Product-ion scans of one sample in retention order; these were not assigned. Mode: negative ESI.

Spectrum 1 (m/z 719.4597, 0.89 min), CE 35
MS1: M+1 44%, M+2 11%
59.0146 [100] | 59.0798 [4] | 60.0204 [1] | 141.0184 [1] | 216.9986 [1] | 220.1753 [1]

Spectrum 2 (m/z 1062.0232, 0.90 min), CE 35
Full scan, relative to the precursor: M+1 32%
59.0150 [26] | 59.0822 [1] | 141.0169 [100] | 141.1150 [4] | 141.1456 [2] | 142.0194 [7] | 143.0230 [1] | 299.0001 [1] | 805.9764 [2] | 980.0209 [4]

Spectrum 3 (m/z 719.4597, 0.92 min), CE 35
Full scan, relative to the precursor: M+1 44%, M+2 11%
59.0147 [100] | 59.0764 [4] | 60.0182 [2] | 61.9880 [3] | 99.0141 [1] | 116.9691 [1] | 141.0133 [1] | 216.9991 [1] | 239.1667 [1] | 277.0611 [1] | 374.9908 [2] | 474.9399 [2]

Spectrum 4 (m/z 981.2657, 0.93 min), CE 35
59.0145 [8] | 60.0167 [1] | 61.9885 [1] | 786.9825 [2] | 805.9842 [33] | 806.9880 [100] | 807.9886 [17] | 808.9920 [2]

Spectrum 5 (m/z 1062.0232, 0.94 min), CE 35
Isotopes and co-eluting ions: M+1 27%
59.0142 [18] | 59.0745 [1] | 141.0162 [100] | 141.1151 [5] | 141.1633 [2] | 142.0196 [8] | 143.0169 [3] | 219.1738 [1] | 298.9953 [2] | 299.0467 [1] | 381.0126 [2] | 675.2328 [1] | 805.9692 [4] | 936.5159 [3] | 936.5937 [2] | 958.9025 [2] | 980.0043 [8] | 981.0120 [2]

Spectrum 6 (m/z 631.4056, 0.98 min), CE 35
59.0144 [100] | 59.0779 [4] | 60.0163 [3] | 68.9978 [2] | 89.0245 [2] | 112.9865 [7] | 141.0163 [5] | 217.0017 [1] | 219.1732 [5]

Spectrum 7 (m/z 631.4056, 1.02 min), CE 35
59.0144 [100] | 59.0747 [5] | 60.0168 [4] | 68.9957 [6] | 69.0245 [1] | 89.0252 [6] | 112.9853 [20] | 123.9867 [1] | 141.0145 [8] | 152.9973 [1] | 196.0413 [1] | 219.1701 [5] | 220.1792 [2] | 256.0992 [2] | 279.2299 [2] | 303.2271 [1] | 378.1614 [1] | 550.2935 [1]

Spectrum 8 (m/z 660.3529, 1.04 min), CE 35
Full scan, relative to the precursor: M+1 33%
59.0146 [89] | 60.0181 [1] | 75.0088 [1] | 89.0260 [4] | 98.0292 [1] | 116.9709 [2] | 119.0352 [9] | 119.0731 [1] | 141.0160 [100] | 141.1195 [3] | 141.1864 [1] | 142.0188 [6] | 143.0213 [3] | 279.2317 [10] | 280.2293 [2] | 303.2321 [2] | 334.9757 [1] | 504.3077 [1]

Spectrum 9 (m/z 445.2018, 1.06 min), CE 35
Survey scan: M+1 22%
59.0143 [100] | 60.0183 [2] | 62.9624 [2] | 143.9902 [2] | 149.0031 [13] | 179.0144 [2] | 183.0191 [2] | 201.0181 [2] | 205.1607 [4] | 208.9809 [2] | 219.1699 [3] | 223.0257 [4] | 225.0094 [7] | 355.1684 [26] | 355.3244 [2] | 356.1719 [5] | 357.1719 [2] | 385.1761 [7]

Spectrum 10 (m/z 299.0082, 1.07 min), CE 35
59.0140 [100] | 59.0562 [8] | 60.0197 [3] | 68.0354 [2] | 68.9975 [2] | 78.9600 [2] | 84.0527 [2] | 89.0237 [2] | 112.9881 [5] | 119.0351 [81] | 119.1284 [2] | 120.0384 [5] | 156.9806 [12] | 157.0179 [2] | 173.0127 [4] | 175.0157 [1] | 196.9977 [2] | 199.0229 [1]

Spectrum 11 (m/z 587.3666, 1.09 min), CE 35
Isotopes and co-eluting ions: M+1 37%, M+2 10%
59.0141 [100] | 59.0772 [4] | 60.0178 [2] | 61.0177 [2] | 87.0464 [3] | 141.0166 [1] | 152.9893 [2] | 219.1750 [7] | 220.1781 [2] | 272.1540 [3] | 279.2298 [3] | 280.2411 [1] | 303.2314 [4] | 304.2324 [3] | 373.2076 [1] | 399.2696 [3] | 408.2563 [1] | 461.2681 [2]

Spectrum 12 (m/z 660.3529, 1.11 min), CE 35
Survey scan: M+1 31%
59.0148 [78] | 59.0762 [4] | 60.0192 [3] | 61.9909 [1] | 89.0250 [1] | 96.9687 [1] | 116.9714 [3] | 119.0371 [7] | 141.0166 [100] | 141.1115 [4] | 141.1665 [2] | 142.0188 [6] | 143.0179 [1] | 279.2292 [8] | 280.2310 [3] | 500.2795 [1] | 504.3068 [5] | 555.3119 [1]

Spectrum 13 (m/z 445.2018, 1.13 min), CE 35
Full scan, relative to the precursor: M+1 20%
59.0150 [100] | 59.0758 [5] | 61.9879 [2] | 80.9779 [1] | 149.0017 [11] | 157.1180 [1] | 178.9434 [1] | 183.0191 [3] | 185.0201 [2] | 201.0271 [4] | 205.1597 [8] | 206.1640 [2] | 208.9716 [2] | 225.0037 [3] | 355.1667 [27] | 356.1688 [8] | 356.2353 [2] | 385.1781 [11]

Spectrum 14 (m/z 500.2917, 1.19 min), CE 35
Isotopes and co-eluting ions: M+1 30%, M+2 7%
59.0141 [100] | 59.0450 [11] | 60.0171 [11] | 61.0239 [4] | 78.9600 [20] | 140.0127 [7] | 141.0128 [4] | 152.9968 [4] | 171.0199 [3] | 196.0372 [24] | 205.2014 [5] | 214.0496 [9] | 219.1775 [4] | 303.2340 [56] | 303.3412 [4] | 304.2327 [10] | 305.2474 [31] | 306.2560 [7]

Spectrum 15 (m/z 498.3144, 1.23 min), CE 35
59.0144 [100] | 60.0179 [1] | 68.9967 [4] | 78.9572 [4] | 112.9844 [5] | 119.0352 [1] | 140.0111 [1] | 141.0201 [1] | 196.0369 [2] | 214.0448 [1] | 219.1718 [2] | 255.2233 [1] | 259.2409 [2] | 303.2331 [10] | 304.2286 [1]

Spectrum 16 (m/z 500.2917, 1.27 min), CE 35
59.0147 [100] | 59.0576 [10] | 60.0197 [11] | 68.9969 [19] | 78.9583 [6] | 112.9851 [24] | 140.0127 [13] | 141.0150 [8] | 159.9978 [6] | 196.0388 [7] | 214.0474 [6] | 255.2291 [10] | 256.2368 [6] | 274.1395 [5] | 303.2314 [11] | 305.2506 [70] | 305.3118 [12] | 306.2477 [12]

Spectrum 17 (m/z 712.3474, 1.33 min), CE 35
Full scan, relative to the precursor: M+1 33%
59.0138 [18] | 61.9870 [5] | 141.0156 [4] | 156.9737 [3] | 173.0158 [11] | 191.0590 [4] | 192.9577 [7] | 193.0084 [3] | 217.0039 [100] | 217.1165 [5] | 218.0068 [9] | 218.1496 [3] | 219.0038 [4] | 219.1738 [5] | 255.2290 [3] | 268.1646 [3] | 354.1946 [3] | 408.6952 [3]

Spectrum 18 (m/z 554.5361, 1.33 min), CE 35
59.0151 [11] | 78.9583 [3] | 152.9954 [2] | 168.0437 [3] | 224.0680 [12] | 225.0718 [1] | 242.0787 [3] | 255.2326 [100] | 256.2363 [23] | 257.2383 [3] | 281.2478 [6] | 282.2513 [1] | 480.3109 [3]

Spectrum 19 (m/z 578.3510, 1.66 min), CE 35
59.0144 [28] | 112.9817 [3] | 121.0312 [3] | 141.0143 [5] | 152.9951 [3] | 168.0416 [4] | 176.9853 [4] | 216.9996 [4] | 224.0674 [13] | 242.0797 [5] | 279.2319 [25] | 280.2367 [4] | 281.2486 [100] | 282.2522 [13] | 283.2642 [82] | 334.9775 [5] | 506.3227 [5] | 508.3378 [3]

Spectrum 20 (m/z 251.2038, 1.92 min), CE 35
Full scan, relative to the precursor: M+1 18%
59.0139 [27] | 67.0601 [7] | 68.9962 [32] | 78.9556 [8] | 87.0198 [7] | 89.0251 [100] | 92.0282 [9] | 96.9683 [8] | 107.0636 [8] | 112.9851 [9] | 119.0364 [17] | 141.0169 [48] | 141.0458 [24] | 171.0216 [9] | 178.9377 [7] | 207.0599 [9] | 226.0201 [7] | 240.0841 [7]

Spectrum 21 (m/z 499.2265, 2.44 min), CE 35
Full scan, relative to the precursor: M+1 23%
59.0142 [45] | 60.0185 [2] | 68.9971 [11] | 89.0268 [2] | 112.9848 [12] | 141.0148 [19] | 141.1133 [1] | 142.0186 [2] | 173.1243 [1] | 176.9904 [2] | 216.9980 [2] | 253.2171 [100] | 253.3025 [7] | 254.2180 [16] | 255.2371 [2] | 256.2313 [1] | 335.2227 [4] | 465.3151 [2]

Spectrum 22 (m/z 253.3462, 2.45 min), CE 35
59.0168 [36] | 61.9843 [15] | 71.0096 [34] | 89.0226 [30] | 92.0249 [16] | 96.0481 [21] | 96.9576 [13] | 99.9250 [29] | 100.9306 [23] | 100.9468 [15] | 119.0357 [100] | 119.1027 [15] | 138.0977 [12] | 139.0561 [13] | 143.9993 [13] | 162.0657 [27] | 169.0962 [12] | 197.8855 [21]

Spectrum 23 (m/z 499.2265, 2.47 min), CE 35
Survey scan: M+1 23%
59.0144 [35] | 61.9880 [3] | 68.9947 [10] | 69.0408 [2] | 89.0252 [4] | 96.9561 [2] | 112.9854 [31] | 121.0394 [2] | 125.1007 [2] | 141.0180 [13] | 176.9915 [3] | 216.9917 [2] | 253.2160 [100] | 253.3154 [7] | 254.2220 [16] | 255.2246 [3] | 335.2222 [5] | 336.2185 [2]

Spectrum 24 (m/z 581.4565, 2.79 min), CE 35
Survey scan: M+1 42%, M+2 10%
279.2329 [100] | 280.2361 [21] | 281.2394 [3] | 283.2632 [1] | 581.4526 [2]

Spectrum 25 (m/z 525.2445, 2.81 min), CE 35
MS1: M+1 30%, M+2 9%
59.0146 [41] | 59.0790 [2] | 61.9905 [2] | 68.9961 [1] | 78.9590 [1] | 119.0358 [2] | 141.0161 [18] | 141.0788 [1] | 141.1138 [1] | 143.0186 [1] | 279.2319 [100] | 280.2356 [24] | 280.3409 [2] | 281.2411 [3] | 309.1727 [1] | 361.2334 [7] | 362.2296 [1]

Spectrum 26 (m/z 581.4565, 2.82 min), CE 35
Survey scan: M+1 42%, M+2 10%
89.0263 [1] | 279.2325 [100] | 280.2368 [24] | 281.2422 [3] | 283.2658 [3] | 303.2291 [1] | 581.4605 [1]

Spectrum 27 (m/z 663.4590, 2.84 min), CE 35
59.0146 [4] | 89.0233 [4] | 112.9855 [2] | 113.0200 [1] | 116.9744 [2] | 119.0348 [2] | 141.0140 [3] | 151.1470 [2] | 217.0010 [1] | 279.2329 [100] | 280.2347 [20] | 281.2356 [2] | 304.2329 [1] | 334.9668 [3] | 361.2377 [13] | 362.2363 [1] | 581.4576 [10] | 582.4589 [6]

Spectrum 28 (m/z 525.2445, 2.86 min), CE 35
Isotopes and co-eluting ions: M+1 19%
59.0145 [41] | 91.0423 [2] | 96.9630 [2] | 116.9706 [11] | 117.0125 [3] | 119.0320 [6] | 119.0541 [3] | 141.0167 [20] | 141.1230 [2] | 201.0207 [7] | 219.0670 [2] | 279.2332 [100] | 280.2358 [23] | 280.2930 [4] | 280.3413 [2] | 281.2416 [4] | 283.2594 [2] | 361.2358 [5]

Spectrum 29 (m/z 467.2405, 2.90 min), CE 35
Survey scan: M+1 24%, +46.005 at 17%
59.0148 [100] | 59.0726 [4] | 68.9950 [3] | 96.9604 [10] | 101.0214 [3] | 101.0900 [3] | 119.0388 [4] | 141.0161 [58] | 141.0991 [5] | 142.0205 [4] | 146.9900 [3] | 192.9629 [4] | 259.2386 [3] | 279.2395 [3] | 303.2315 [22] | 304.2422 [4] | 389.2829 [3] | 397.3136 [3]

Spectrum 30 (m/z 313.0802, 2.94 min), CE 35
59.0136 [7] | 59.9671 [7] | 74.9909 [100] | 75.0587 [5] | 75.0897 [3] | 75.9917 [7] | 76.9858 [2] | 83.0488 [2] | 91.0221 [79] | 91.0967 [4] | 91.1257 [2] | 92.0231 [5] | 93.0221 [3] | 119.0352 [2] | 141.0204 [2] | 149.0108 [2] | 197.1179 [2] | 264.9799 [3]

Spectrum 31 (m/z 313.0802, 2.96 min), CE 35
59.0159 [5] | 59.0395 [2] | 59.9674 [4] | 74.9912 [100] | 75.0840 [3] | 75.1001 [2] | 75.9918 [4] | 76.9912 [4] | 91.0217 [94] | 91.0932 [5] | 92.0235 [7] | 93.0214 [6] | 112.9858 [2] | 141.0187 [4] | 149.0107 [2] | 171.0950 [2] | 223.0258 [2] | 279.2353 [3]

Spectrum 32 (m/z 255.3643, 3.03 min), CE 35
61.9915 [100] | 62.0294 [29] | 80.0285 [57] | 80.0652 [29] | 98.9557 [24] | 99.8848 [20] | 119.0350 [68] | 150.1984 [20] | 166.0571 [38] | 189.0738 [47] | 211.0731 [19] | 217.0024 [95] | 217.0433 [29] | 223.0215 [41] | 235.1971 [59] | 235.2271 [28] | 237.2200 [69] | 243.1378 [47]

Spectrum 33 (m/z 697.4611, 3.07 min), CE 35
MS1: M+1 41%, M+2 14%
59.0146 [17] | 141.0159 [13] | 189.0481 [2] | 217.0016 [3] | 219.1759 [5] | 255.2321 [100] | 256.2374 [11] | 256.3210 [2] | 258.9886 [2] | 337.2351 [69] | 337.3744 [3] | 338.2396 [15] | 339.2391 [3] | 340.2125 [2] | 374.9870 [2] | 533.4534 [27] | 534.4589 [9] | 535.4477 [2]

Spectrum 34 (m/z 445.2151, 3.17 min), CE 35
59.0142 [69] | 60.0198 [3] | 61.9889 [10] | 78.9593 [1] | 141.0168 [9] | 142.0244 [1] | 149.0003 [3] | 201.0271 [3] | 205.1562 [2] | 255.2371 [1] | 281.2484 [100] | 282.2502 [26] | 283.2521 [7] | 283.3039 [1] | 309.1705 [1] | 355.1667 [8] | 356.1733 [2] | 385.1726 [2]

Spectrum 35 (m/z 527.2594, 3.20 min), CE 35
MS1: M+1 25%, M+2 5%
59.0147 [35] | 59.0761 [1] | 61.9879 [2] | 141.0170 [16] | 141.1129 [1] | 142.0210 [1] | 217.0016 [1] | 281.2489 [100] | 282.2516 [28] | 283.2548 [3] | 363.2502 [7] | 364.2522 [1]

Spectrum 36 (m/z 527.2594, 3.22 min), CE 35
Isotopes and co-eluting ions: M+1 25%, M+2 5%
59.0146 [37] | 61.9883 [1] | 141.0176 [15] | 142.0206 [1] | 281.2483 [100] | 282.2521 [24] | 283.2590 [3] | 363.2537 [5] | 364.2461 [2]

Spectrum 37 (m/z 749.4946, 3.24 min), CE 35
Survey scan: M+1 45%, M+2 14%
59.0142 [7] | 116.9721 [1] | 141.0169 [12] | 142.0211 [2] | 281.2481 [100] | 282.2523 [22] | 282.3395 [2] | 283.2568 [2] | 363.2508 [99] | 363.3996 [4] | 364.2545 [20] | 365.2580 [2] | 423.2570 [2] | 585.4841 [42] | 585.6799 [2] | 585.7693 [1] | 586.4913 [19] | 587.4943 [4]

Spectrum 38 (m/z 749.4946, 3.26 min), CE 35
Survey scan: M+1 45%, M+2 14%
59.0151 [8] | 61.9881 [2] | 116.9701 [3] | 141.0171 [9] | 281.2481 [95] | 282.2538 [17] | 283.2654 [3] | 339.2061 [2] | 363.2505 [100] | 363.3511 [7] | 363.4507 [3] | 364.2537 [18] | 365.2618 [5] | 423.2508 [2] | 585.4846 [38] | 585.6722 [2] | 586.4869 [18] | 587.5018 [4]

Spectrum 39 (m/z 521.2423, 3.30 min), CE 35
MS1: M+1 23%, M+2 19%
59.0161 [36] | 104.0326 [10] | 112.9855 [29] | 119.0373 [12] | 150.9903 [10] | 154.9738 [21] | 156.9841 [15] | 173.0068 [12] | 192.9580 [14] | 217.0006 [55] | 281.2489 [47] | 282.2536 [20] | 377.1885 [14] | 379.2151 [11] | 439.2371 [100] | 439.4070 [10] | 440.2410 [32] | 441.2553 [12]

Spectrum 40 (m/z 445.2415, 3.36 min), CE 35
59.0145 [100] | 59.0765 [4] | 61.9882 [9] | 78.9595 [2] | 119.0853 [2] | 141.0142 [5] | 148.9997 [8] | 201.0250 [5] | 205.1591 [4] | 223.0339 [2] | 245.2118 [2] | 281.2461 [45] | 282.2524 [12] | 283.2563 [3] | 355.1667 [18] | 355.2703 [2] | 356.1671 [5] | 385.1720 [3]

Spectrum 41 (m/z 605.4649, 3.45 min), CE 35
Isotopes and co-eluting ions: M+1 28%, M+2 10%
59.0148 [2] | 80.9625 [1] | 141.0163 [3] | 216.9994 [1] | 269.2487 [2] | 281.2476 [1] | 336.2162 [2] | 337.2187 [1] | 350.2351 [12] | 351.2373 [12] | 352.2372 [6] | 353.2393 [2] | 364.2533 [1] | 365.2608 [1] | 392.2482 [3] | 393.2479 [4] | 394.2446 [2] | 605.4631 [100]

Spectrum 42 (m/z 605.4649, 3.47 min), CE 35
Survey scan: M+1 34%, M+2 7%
59.0148 [2] | 80.9625 [1] | 141.0168 [2] | 269.2491 [1] | 336.2179 [1] | 337.2338 [1] | 350.2368 [12] | 351.2376 [12] | 352.2367 [6] | 352.2863 [2] | 364.2548 [1] | 365.2566 [2] | 366.2496 [1] | 392.2500 [3] | 392.3065 [1] | 393.2480 [2] | 394.2414 [1] | 605.4649 [100]

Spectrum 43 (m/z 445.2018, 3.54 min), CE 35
59.0144 [100] | 59.0779 [3] | 60.0193 [3] | 61.9882 [5] | 68.9947 [3] | 118.9648 [4] | 141.0140 [15] | 148.9999 [11] | 201.0265 [13] | 203.0209 [3] | 205.1561 [4] | 281.2460 [23] | 282.2634 [4] | 283.2594 [3] | 355.1682 [32] | 356.1737 [10] | 385.1805 [6] | 415.2481 [3]

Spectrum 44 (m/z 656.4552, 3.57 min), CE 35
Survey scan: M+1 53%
79.9549 [1] | 112.9878 [2] | 119.0328 [1] | 141.0188 [3] | 154.9782 [2] | 216.9997 [2] | 334.9774 [1] | 574.4500 [100] | 574.7188 [3] | 574.8860 [1] | 575.4543 [34] | 575.7177 [1] | 575.7712 [1] | 576.4554 [12] | 576.5569 [2] | 576.6685 [1] | 577.3193 [1] | 577.4516 [2]

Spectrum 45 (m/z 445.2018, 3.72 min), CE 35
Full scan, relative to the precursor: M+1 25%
59.0145 [62] | 59.0750 [2] | 61.9905 [2] | 119.0332 [1] | 141.0161 [8] | 148.9986 [2] | 281.2489 [3] | 283.2639 [100] | 284.2661 [16] | 355.1676 [6] | 355.2224 [1] | 356.1715 [2] | 365.2627 [1]

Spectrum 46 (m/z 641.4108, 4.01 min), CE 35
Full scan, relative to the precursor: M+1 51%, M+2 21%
59.0156 [6] | 79.9570 [34] | 96.9601 [63] | 112.9865 [5] | 141.0168 [17] | 180.0757 [5] | 217.0032 [14] | 237.1485 [5] | 247.1718 [19] | 248.1716 [8] | 291.1588 [31] | 292.1694 [5] | 561.4517 [69] | 561.5787 [6] | 562.4558 [42] | 563.4589 [11] | 578.7562 [7] | 641.4088 [100]

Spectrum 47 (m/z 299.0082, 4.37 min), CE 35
59.0147 [100] | 59.0763 [5] | 60.0147 [2] | 61.0194 [2] | 61.9848 [2] | 93.0417 [2] | 112.9927 [7] | 119.0334 [12] | 136.9911 [2] | 138.0218 [3] | 138.0454 [2] | 141.0168 [12] | 156.9825 [12] | 157.0171 [2] | 173.0121 [3] | 225.0638 [2] | 248.8409 [2] | 271.0529 [3]

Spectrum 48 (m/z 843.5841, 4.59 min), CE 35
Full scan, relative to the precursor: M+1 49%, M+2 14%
59.0144 [28] | 60.0159 [1] | 112.9852 [6] | 141.0166 [100] | 141.1089 [5] | 141.1513 [2] | 142.0193 [4] | 143.0181 [1] | 168.0409 [1] | 687.5403 [16] | 688.5458 [8] | 689.5530 [2]

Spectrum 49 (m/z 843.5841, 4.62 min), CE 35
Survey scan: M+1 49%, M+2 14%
59.0144 [34] | 59.0771 [2] | 61.9889 [1] | 69.0010 [1] | 100.9306 [2] | 112.9836 [3] | 141.0164 [100] | 141.1159 [4] | 141.1830 [2] | 142.0204 [7] | 143.0164 [1] | 143.9872 [1] | 168.0396 [2] | 419.9205 [1] | 687.5432 [17] | 688.5464 [6] | 689.5462 [2]

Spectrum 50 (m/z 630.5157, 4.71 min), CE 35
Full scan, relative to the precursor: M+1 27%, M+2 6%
59.0172 [1] | 141.0162 [2] | 162.8898 [1] | 291.1967 [1] | 364.2529 [1] | 390.2678 [1] | 630.5176 [100]

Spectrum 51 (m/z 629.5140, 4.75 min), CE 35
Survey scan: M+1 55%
59.0152 [1] | 87.0106 [1] | 112.9876 [1] | 119.0356 [1] | 141.0180 [3] | 217.0017 [1] | 219.9764 [1] | 255.2353 [1] | 258.1222 [1] | 260.0538 [1] | 285.2478 [1] | 305.0178 [1] | 328.0871 [1] | 347.2174 [1] | 364.2593 [1] | 389.2763 [1] | 468.3715 [1] | 629.5128 [100]

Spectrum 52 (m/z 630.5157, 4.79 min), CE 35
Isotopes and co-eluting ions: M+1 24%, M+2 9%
59.0132 [2] | 61.9878 [3] | 113.0226 [2] | 141.0160 [27] | 141.9481 [2] | 151.0169 [2] | 185.8781 [2] | 216.9970 [6] | 263.1225 [2] | 271.2276 [2] | 291.2088 [3] | 293.2138 [3] | 305.0105 [2] | 305.2256 [2] | 365.2580 [2] | 512.3859 [2] | 559.4705 [5] | 630.5118 [100]

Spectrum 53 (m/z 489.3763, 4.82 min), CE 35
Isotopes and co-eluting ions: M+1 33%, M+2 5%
59.0144 [100] | 59.0763 [5] | 60.0194 [2] | 61.0202 [1] | 112.9821 [2] | 141.0167 [4] | 157.0102 [1] | 283.1092 [16] | 284.1120 [3]

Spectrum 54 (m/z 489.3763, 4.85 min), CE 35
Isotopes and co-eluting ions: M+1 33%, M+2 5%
59.0142 [100] | 60.0184 [3] | 84.0233 [1] | 91.0201 [1] | 112.9871 [2] | 119.0363 [2] | 126.9979 [1] | 141.0249 [2] | 177.0943 [2] | 186.9894 [1] | 217.0050 [2] | 247.0134 [1] | 252.0419 [1] | 283.1101 [29] | 284.1152 [5] | 284.1700 [2] | 325.3125 [2] | 433.2941 [1]

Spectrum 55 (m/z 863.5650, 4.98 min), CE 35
59.0149 [7] | 168.0433 [3] | 241.0115 [2] | 259.2427 [5] | 279.2332 [53] | 280.2373 [8] | 281.2440 [3] | 283.2625 [2] | 303.2335 [100] | 303.3732 [4] | 304.2371 [20] | 305.2401 [2] | 504.3087 [10] | 505.3106 [3] | 790.5388 [50] | 791.5413 [26] | 792.5443 [6] | 863.5640 [21]

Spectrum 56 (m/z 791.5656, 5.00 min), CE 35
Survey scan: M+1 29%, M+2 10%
59.0161 [15] | 248.9598 [16] | 253.2185 [100] | 254.2209 [66] | 255.2324 [75] | 255.3199 [7] | 256.2386 [35] | 279.2296 [9] | 281.2439 [10] | 282.2525 [7] | 303.2334 [11] | 304.2352 [6] | 480.3095 [5] | 481.3098 [7] | 716.5097 [6] | 717.5236 [55] | 718.5292 [16] | 719.5251 [7]

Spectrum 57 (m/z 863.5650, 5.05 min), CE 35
59.0145 [9] | 168.0415 [5] | 224.0685 [3] | 259.2419 [3] | 279.2324 [49] | 280.2358 [9] | 281.2454 [7] | 301.2171 [11] | 302.2229 [2] | 303.2332 [100] | 304.2365 [18] | 305.2396 [3] | 329.2479 [4] | 504.3120 [8] | 790.5376 [56] | 791.5418 [30] | 792.5457 [7] | 863.5685 [11]

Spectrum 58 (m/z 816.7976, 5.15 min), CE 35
59.0144 [7] | 168.0429 [2] | 224.0699 [1] | 255.2330 [29] | 256.2362 [5] | 279.2333 [100] | 280.2366 [19] | 281.2427 [3] | 462.3003 [1] | 480.3089 [5] | 481.3117 [2] | 742.5378 [31] | 743.5416 [17] | 744.5442 [4]

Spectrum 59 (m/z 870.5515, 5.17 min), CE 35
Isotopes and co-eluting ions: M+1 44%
59.0128 [2] | 68.9967 [12] | 89.0249 [52] | 89.0835 [3] | 90.0300 [3] | 112.9856 [100] | 113.0724 [5] | 113.1036 [2] | 113.1386 [2] | 113.9873 [2] | 141.0184 [2] | 255.2329 [5] | 279.2325 [8] | 303.2355 [7] | 304.2364 [3] | 698.4753 [3] | 766.5312 [3] | 767.5372 [4]

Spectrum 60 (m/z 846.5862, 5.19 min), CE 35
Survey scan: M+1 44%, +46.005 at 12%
88.0035 [2] | 89.0245 [100] | 89.1030 [3] | 89.1244 [2] | 90.0275 [3] | 119.0368 [2] | 255.2346 [7] | 256.2338 [2] | 279.2314 [27] | 279.3247 [2] | 280.2342 [3] | 304.2249 [3] | 480.3132 [4] | 662.8040 [2] | 742.5352 [8] | 742.6614 [2] | 743.5345 [7] | 766.5294 [2]

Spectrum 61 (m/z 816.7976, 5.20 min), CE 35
59.0144 [7] | 168.0415 [2] | 224.0686 [1] | 255.2328 [31] | 256.2360 [6] | 279.2325 [100] | 280.2357 [20] | 281.2431 [3] | 462.2973 [1] | 480.3084 [7] | 481.3084 [2] | 742.5369 [32] | 743.5407 [17] | 744.5441 [5]

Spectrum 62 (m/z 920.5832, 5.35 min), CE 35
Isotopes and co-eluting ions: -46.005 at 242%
59.0143 [24] | 68.9971 [2] | 89.0247 [3] | 112.9858 [24] | 113.0725 [1] | 119.0377 [1] | 141.0169 [100] | 141.1403 [3] | 141.1885 [1] | 142.0238 [4] | 281.2495 [1] | 303.2328 [3] | 327.2219 [1] | 550.2354 [1] | 749.4927 [2] | 766.5392 [3] | 767.5381 [1] | 768.5540 [3]

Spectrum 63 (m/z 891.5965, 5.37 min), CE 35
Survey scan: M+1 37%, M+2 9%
59.0136 [17] | 112.9842 [9] | 141.0145 [6] | 168.0417 [7] | 281.2473 [46] | 282.2478 [22] | 283.2422 [28] | 284.2469 [16] | 327.2332 [74] | 328.2352 [84] | 329.2434 [11] | 506.3237 [14] | 507.3233 [14] | 816.5545 [9] | 817.5563 [100] | 817.7867 [4] | 818.5577 [42] | 819.5554 [11]

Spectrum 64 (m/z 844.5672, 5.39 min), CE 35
59.0154 [16] | 255.2324 [81] | 256.2349 [30] | 279.2324 [59] | 280.2359 [38] | 281.2451 [31] | 282.2521 [24] | 283.2440 [43] | 305.2471 [83] | 306.2511 [76] | 307.2561 [13] | 327.2326 [100] | 328.2356 [24] | 452.2768 [19] | 762.5070 [57] | 763.5110 [31] | 769.5522 [39] | 770.5606 [57]

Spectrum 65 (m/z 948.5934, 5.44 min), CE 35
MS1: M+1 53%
59.0146 [22] | 59.0792 [1] | 60.0186 [1] | 116.9715 [2] | 119.0342 [1] | 141.0159 [100] | 141.1142 [4] | 141.1474 [3] | 141.1855 [1] | 142.0194 [4] | 143.0157 [1] | 217.0046 [3] | 303.2321 [1] | 792.5463 [3] | 793.5594 [2]

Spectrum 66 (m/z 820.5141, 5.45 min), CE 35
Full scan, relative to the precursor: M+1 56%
59.0142 [13] | 61.9887 [14] | 255.2345 [69] | 256.2358 [43] | 257.2362 [11] | 279.2326 [58] | 281.2479 [100] | 282.2511 [92] | 283.2544 [31] | 303.2317 [78] | 304.2332 [23] | 738.5119 [29] | 739.5109 [16] | 740.5222 [33] | 741.5346 [11] | 745.5557 [10] | 746.5598 [66] | 747.5662 [12]

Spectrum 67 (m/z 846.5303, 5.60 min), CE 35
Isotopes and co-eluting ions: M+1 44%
59.0165 [5] | 89.0252 [34] | 255.2341 [5] | 259.2417 [5] | 281.2484 [39] | 282.2489 [9] | 283.2466 [4] | 303.2321 [100] | 303.3381 [7] | 304.2369 [24] | 327.2321 [11] | 478.2935 [9] | 744.5416 [5] | 764.5180 [37] | 765.5242 [23] | 766.5273 [6] | 774.5372 [3] | 776.5566 [6]

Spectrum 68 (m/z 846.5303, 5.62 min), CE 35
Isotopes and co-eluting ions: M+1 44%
89.0255 [38] | 119.0391 [5] | 259.2422 [6] | 281.2482 [44] | 282.2525 [16] | 283.2499 [10] | 303.2328 [100] | 303.3738 [5] | 304.2345 [22] | 305.2410 [9] | 327.2331 [23] | 478.2948 [9] | 764.5193 [46] | 765.5239 [23] | 766.5146 [9] | 772.5721 [8] | 774.5323 [5] | 776.5610 [12]

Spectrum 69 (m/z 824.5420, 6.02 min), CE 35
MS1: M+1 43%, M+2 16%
59.0161 [3] | 119.0349 [2] | 140.0140 [2] | 196.0354 [2] | 255.2274 [2] | 279.2340 [100] | 280.2353 [24] | 281.2467 [6] | 283.2643 [32] | 284.2655 [6] | 285.2697 [3] | 303.2370 [4] | 480.3081 [7] | 481.3154 [2] | 742.5372 [38] | 743.5447 [22] | 743.6989 [2] | 744.5541 [6]

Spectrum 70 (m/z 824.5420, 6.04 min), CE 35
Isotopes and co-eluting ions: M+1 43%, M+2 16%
61.9889 [2] | 89.0272 [2] | 119.0321 [3] | 140.0119 [3] | 279.2327 [100] | 280.2359 [14] | 281.2502 [3] | 283.2634 [33] | 284.2664 [6] | 303.2339 [5] | 480.3069 [9] | 481.3135 [5] | 604.5539 [5] | 742.5390 [30] | 743.5416 [21] | 744.5448 [7] | 766.6141 [2] | 824.5311 [2]

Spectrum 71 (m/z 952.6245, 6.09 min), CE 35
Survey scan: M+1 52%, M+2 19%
59.0146 [21] | 141.0167 [100] | 141.1444 [3] | 141.1646 [2] | 142.0204 [6] | 283.2639 [1] | 305.2432 [1] | 790.5406 [2] | 796.5831 [4] | 797.5887 [1] | 805.9843 [11]

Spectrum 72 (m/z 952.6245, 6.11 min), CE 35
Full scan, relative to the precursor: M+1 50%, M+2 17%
59.0145 [20] | 60.0173 [1] | 141.0166 [100] | 141.1110 [4] | 142.0187 [4] | 305.2474 [3] | 790.5295 [1] | 796.5831 [3] | 797.5911 [2] | 805.9855 [15]

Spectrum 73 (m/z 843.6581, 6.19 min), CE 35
59.0152 [8] | 168.0438 [5] | 255.2321 [3] | 279.2342 [14] | 280.2371 [3] | 281.2489 [100] | 282.2558 [3] | 283.2641 [32] | 284.2696 [2] | 309.2812 [3] | 488.3157 [1] | 490.3302 [2] | 508.3410 [8] | 769.6225 [25] | 770.6176 [17] | 771.6135 [5] | 772.5855 [78] | 773.5881 [6]

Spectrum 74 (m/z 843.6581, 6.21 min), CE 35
59.0145 [8] | 168.0424 [3] | 224.0695 [1] | 279.2330 [11] | 280.2378 [2] | 281.2484 [100] | 282.2520 [3] | 283.2640 [33] | 284.2628 [1] | 309.2784 [1] | 490.3307 [1] | 506.3227 [1] | 508.3420 [7] | 769.6216 [18] | 770.6187 [12] | 771.6006 [4] | 772.5860 [78] | 773.5887 [6]

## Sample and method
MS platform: Agilent 6530 QTOF
Study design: Male mice were fed a low-fat diet, a high-fat diet, or a high-fat diet followed by reversal to low-fat diet. Serum metabolomes and lipidomes were profiled to test whether obesity and weight loss cause reversible metabolic changes.
This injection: run type: pooled QC; method: lipidomics, negative mode, reversed phase C18, Agilent 6530 QTOF; material: Blood (serum); chromatography: Reversed phase; Agilent ZORBAX Eclipse Plus C18 (50 x 2.1mm,1.8um); sample source: Serum
Dataset: A multi-omic census reveals obesity-associated microRNA miR-let-7 as novel instigator of adipose mitochondrial dysfunction and of intergenerational metabolic decline.
Repository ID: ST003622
